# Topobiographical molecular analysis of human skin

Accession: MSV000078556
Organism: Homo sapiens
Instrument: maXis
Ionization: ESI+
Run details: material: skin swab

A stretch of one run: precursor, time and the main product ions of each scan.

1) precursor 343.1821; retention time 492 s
MZ,relative abundance
105.034,47
106.035,11
155.109,6
163.076,100
164.078,14
165.079,6
187.098,5
252.130,6
295.120,5
340.394,5
341.298,5

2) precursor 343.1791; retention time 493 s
MZ,relative abundance
104.981,6
105.034,48
106.036,5
109.105,4
123.043,5
133.121,6
163.076,100
164.081,18
164.108,6
195.065,4
233.189,6
241.236,6
285.184,5
289.207,4
325.268,5
340.403,5
341.232,6
341.269,4

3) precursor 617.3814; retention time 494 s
MZ,relative abundance
115.108,64
125.096,69
151.035,56
156.081,62
226.213,56
232.127,64
239.085,56
240.087,62
253.220,54
266.108,56
289.140,72
329.159,59
411.368,54
471.407,54
483.773,54
497.380,95
538.459,74
538.473,100
539.477,64
609.425,82
615.255,64
615.456,59

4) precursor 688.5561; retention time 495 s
MZ,relative abundance
107.085,13
125.095,24
135.078,9
171.102,11
189.109,17
227.128,83
228.130,20
397.224,81
398.227,10
399.228,11
413.211,10
415.231,100
416.234,12
417.239,13
483.309,8
483.367,68
484.375,28
653.461,60
654.466,33
655.466,9
671.472,14
686.473,13

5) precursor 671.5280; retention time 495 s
MZ,relative abundance
125.095,22
135.079,22
149.063,10
163.075,21
171.104,15
192.114,10
227.129,87
228.133,12
281.247,13
395.246,9
397.225,72
398.228,12
399.233,13
415.233,100
416.237,32
483.368,65
484.372,24
485.388,13
515.423,10
653.465,71
654.467,37
671.533,11

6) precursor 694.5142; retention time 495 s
MZ,relative abundance
98.108,39
125.097,100
153.090,43
173.012,34
191.145,39
211.096,39
227.129,62
233.178,39
240.135,41
244.101,41
283.274,39
287.051,39
289.089,36
291.219,38
471.360,61
497.481,39
582.043,36
677.438,36
691.450,79
692.438,52
692.542,48
692.595,41

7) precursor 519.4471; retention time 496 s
MZ,relative abundance
107.085,11
115.109,19
117.092,16
173.154,36
185.132,11
214.153,19
231.192,21
232.197,11
241.199,12
269.720,16
272.193,11
281.163,11
328.261,22
386.297,11
455.842,11
485.344,12
510.892,100
511.399,65
511.895,28
512.429,11
513.368,54
513.882,15

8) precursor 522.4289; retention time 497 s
MZ,relative abundance
115.113,22
117.089,23
141.110,19
173.156,37
175.133,27
214.149,22
231.198,17
233.168,23
272.211,20
301.216,23
311.295,16
347.271,15
369.251,16
510.892,48
511.389,47
511.889,27
513.370,100
513.870,16
514.377,18
519.408,42
519.908,31
520.407,22

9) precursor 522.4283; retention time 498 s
MZ,relative abundance
115.111,51
117.087,36
173.153,50
214.159,27
231.197,49
233.173,33
243.176,46
269.718,21
272.195,25
272.697,21
289.239,22
371.247,24
485.342,21
510.890,100
511.391,61
511.895,37
512.388,26
513.369,73
513.872,54
519.400,94
519.913,82
520.404,40

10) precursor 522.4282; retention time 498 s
MZ,relative abundance
115.111,24
173.153,39
175.134,15
214.155,24
231.194,30
233.177,19
243.175,17
251.186,15
269.716,15
272.198,21
299.235,14
301.219,15
405.318,15
510.891,100
511.392,39
511.897,13
513.370,65
513.869,54
514.378,14
519.406,37
519.905,59
520.408,15

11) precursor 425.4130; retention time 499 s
MZ,relative abundance
105.070,44
109.100,100
135.117,36
149.134,53
163.147,42
173.134,36
177.163,54
178.165,38
188.152,39
201.163,76
205.197,92
206.200,40
217.192,73
219.170,37
219.209,43
245.233,54
259.244,40
311.272,81
315.273,40
325.280,38
329.286,49
407.363,47

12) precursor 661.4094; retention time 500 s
MZ,relative abundance
125.096,22
153.166,16
189.115,19
227.128,38
229.138,17
239.089,28
245.143,40
313.273,23
369.225,34
387.238,100
388.246,69
456.384,28
473.382,15
483.362,46
523.391,17
581.476,27
582.489,16
623.487,17
625.472,59
626.470,20
643.485,20
644.494,20

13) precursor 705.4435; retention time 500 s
MZ,relative abundance
105.034,5
133.087,3
149.136,2
151.094,3
193.049,3
237.070,2
243.119,2
262.185,2
273.189,2
309.290,2
323.288,3
360.186,3
365.136,100
366.138,21
367.140,3
375.198,3
395.345,3
433.084,2
585.437,8
586.424,6
660.372,3
703.511,4

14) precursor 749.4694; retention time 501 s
MZ,relative abundance
115.109,66
117.087,32
173.153,100
174.158,44
175.133,33
214.159,51
231.194,78
233.173,60
270.221,60
291.209,38
298.745,74
309.241,59
309.276,36
311.223,38
328.252,53
347.291,33
357.298,36
629.464,78
648.471,38
713.495,39
745.555,34
747.548,44

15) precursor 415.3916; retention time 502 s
MZ,relative abundance
117.074,85
121.100,85
141.091,74
142.097,74
157.102,82
161.098,96
163.073,96
171.116,78
181.120,89
212.087,96
215.019,82
217.164,96
257.210,82
273.038,78
324.203,82
334.017,82
352.866,78
396.286,78
397.427,78
397.744,78
398.347,100
399.213,85

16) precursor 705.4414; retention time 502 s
MZ,relative abundance
131.085,3
135.120,3
159.081,3
163.076,6
199.154,3
265.097,3
331.171,3
344.155,5
365.137,100
366.136,15
367.147,5
383.146,3
451.130,3
460.093,4
585.432,11
586.443,7
605.438,3
673.522,3
689.575,3
702.504,3
703.502,8
703.628,5

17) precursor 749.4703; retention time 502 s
MZ,relative abundance
115.111,35
117.090,28
173.154,96
214.150,42
231.191,45
233.173,30
243.185,32
269.719,46
289.231,28
298.745,36
337.106,32
347.278,33
463.371,27
629.459,100
630.463,45
647.456,27
648.477,32
743.063,52
743.526,33
743.573,27
746.624,32
747.562,28

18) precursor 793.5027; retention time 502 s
MZ,relative abundance
105.066,52
109.065,44
111.042,52
121.099,56
185.895,54
226.958,39
233.174,48
271.175,52
283.117,41
283.260,37
311.217,39
406.335,44
478.389,41
491.381,41
673.488,100
674.483,63
693.502,78
733.450,41
745.349,41
753.502,39
791.511,72
791.548,52

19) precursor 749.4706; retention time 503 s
MZ,relative abundance
115.111,22
125.096,23
173.155,66
174.160,23
195.062,14
207.137,14
214.158,23
231.194,26
233.175,19
241.197,25
265.071,14
269.716,49
272.192,15
272.700,16
289.235,21
327.763,16
337.104,17
531.919,14
629.462,100
630.469,18
648.476,16
743.570,19

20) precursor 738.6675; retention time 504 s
MZ,relative abundance
145.122,100
173.117,9
173.152,9
176.137,9
217.179,33
218.176,17
239.091,9
239.144,9
244.163,10
289.241,33
337.117,11
361.293,11
365.139,10
433.352,16
465.344,11
501.881,10
547.880,10
690.108,9
721.577,17
722.602,18
736.549,16
737.012,9

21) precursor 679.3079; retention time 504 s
MZ,relative abundance
109.063,3
115.114,3
163.080,3
175.132,3
186.091,3
227.126,4
253.214,3
317.229,3
337.104,34
338.111,9
340.117,3
346.242,3
362.238,3
363.256,3
365.136,100
366.139,27
367.139,4
368.151,3
407.787,3
518.804,3
676.487,4
677.464,5

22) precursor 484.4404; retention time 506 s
MZ,relative abundance
99.044,8
105.069,12
107.085,7
113.058,10
121.101,14
129.054,18
133.105,11
141.112,22
145.096,7
147.117,8
148.118,8
151.115,7
157.128,8
163.075,9
175.112,11
183.097,7
193.124,31
211.133,100
283.175,14
327.304,7
436.421,8
474.863,8

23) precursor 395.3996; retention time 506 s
MZ,relative abundance
95.086,70
105.071,70
107.083,42
111.116,67
117.070,70
119.085,42
121.104,65
131.084,100
132.091,38
133.101,38
145.102,95
147.117,67
159.115,88
161.133,55
211.171,38
227.183,60
247.248,45
255.207,70
269.224,40
301.288,43
317.321,38
326.301,38

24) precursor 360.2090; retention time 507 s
MZ,relative abundance
105.033,29
105.056,2
163.076,100
164.078,16

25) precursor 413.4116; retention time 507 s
MZ,relative abundance
105.071,18
119.086,10
121.103,12
145.100,9
147.119,9
157.100,11
159.118,22
161.133,9
163.146,10
173.132,10
177.127,16
191.140,13
213.163,19
215.178,8
242.197,7
247.240,8
255.209,7
273.220,9
301.141,9
395.367,100
396.370,18
411.362,14

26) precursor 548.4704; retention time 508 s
MZ,relative abundance
115.112,26
117.089,20
173.156,15
195.137,11
214.158,19
235.182,16
269.719,12
270.217,12
290.226,11
298.731,10
302.710,11
327.755,30
328.277,11
387.298,11
536.984,11
539.494,11
539.914,100
540.415,66
540.917,31
541.426,13
542.391,32
542.885,11

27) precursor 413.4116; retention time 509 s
MZ,relative abundance
97.063,10
103.052,10
105.071,10
117.070,15
120.092,11
131.084,16
145.102,14
151.150,15
157.101,13
159.116,37
170.111,13
173.132,13
177.127,23
179.170,10
189.163,13
217.202,10
219.176,10
255.210,14
395.367,100
396.372,26
397.381,19
411.367,10

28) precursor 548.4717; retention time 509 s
MZ,relative abundance
101.096,11
115.109,8
117.091,11
173.153,31
185.132,9
231.193,26
233.170,10
243.175,12
269.715,23
270.220,10
272.202,8
327.759,8
359.255,10
539.910,100
540.415,73
540.919,19
541.431,12
541.928,10
542.391,32
542.898,18
543.394,12
546.407,8

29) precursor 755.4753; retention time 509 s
MZ,relative abundance
149.060,5
173.152,13
214.151,4
231.193,8
243.171,7
272.204,5
299.244,5
301.252,4
302.227,5
327.761,6
365.137,100
366.139,24
367.141,10
413.264,5
415.836,5
434.318,4
437.290,4
559.900,5
745.525,5
751.573,6
752.088,7
752.577,9

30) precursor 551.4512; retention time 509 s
MZ,relative abundance
115.112,36
117.092,14
173.152,38
175.133,15
214.149,12
231.195,20
243.177,16
269.720,23
272.702,20
277.216,16
301.220,18
327.759,15
539.913,70
540.417,60
540.917,54
542.388,57
542.893,26
543.905,16
548.427,100
548.930,89
549.432,29
549.927,20
